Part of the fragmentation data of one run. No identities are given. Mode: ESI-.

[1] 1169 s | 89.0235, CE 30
60.992 <26>, 71.013 <20>, 87.008 <24>, 89.024 <1000>

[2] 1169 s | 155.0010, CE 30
58.983 <21>, 59.013 <1000>, 59.041 <13>, 136.936 <31>

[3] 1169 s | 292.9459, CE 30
232.925 <182>, 274.881 <1000>

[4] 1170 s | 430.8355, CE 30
412.825 <1000>

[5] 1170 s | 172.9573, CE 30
76.969 <13>, 136.936 <13>, 154.821 <14>, 154.947 <1000>, 172.957 <142>

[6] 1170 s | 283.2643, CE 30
283.264 <1000>

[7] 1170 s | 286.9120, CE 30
232.925 <1000>

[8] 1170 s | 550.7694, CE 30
50.957 <10>, 50.959 <9>, 85.885 <10>, 102.111 <11>, 174.089 <14>
218.196 <11>, 226.934 <23>, 229.906 <10>, 268.264 <11>, 274.881 <91>
275.112 <12>, 277.096 <10>, 305.998 <14>, 508.814 <39>, 532.759 <567>
550.770 <1000>

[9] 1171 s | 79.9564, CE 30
79.956 <1000>

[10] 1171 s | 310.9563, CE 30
232.925 <22>, 274.881 <1000>, 292.892 <551>

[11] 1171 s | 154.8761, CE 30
58.984 <15>, 59.013 <1000>, 136.936 <26>

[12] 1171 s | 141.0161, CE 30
59.013 <1000>, 70.919 <144>, 88.894 <117>, 136.880 <149>

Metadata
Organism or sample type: Mus musculus
Acquired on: Thermo Q Exactive HF-X Orbitrap
Preparation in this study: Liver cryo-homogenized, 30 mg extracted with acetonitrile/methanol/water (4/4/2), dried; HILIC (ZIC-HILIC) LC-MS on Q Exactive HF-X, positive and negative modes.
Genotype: hepatic Pptc7 knockout
Method: HILIC negative mode
Extract: acetonitrile/methanol/water 4/4/2
Material: Liver
Treatment: fasting 18 h
Dataset: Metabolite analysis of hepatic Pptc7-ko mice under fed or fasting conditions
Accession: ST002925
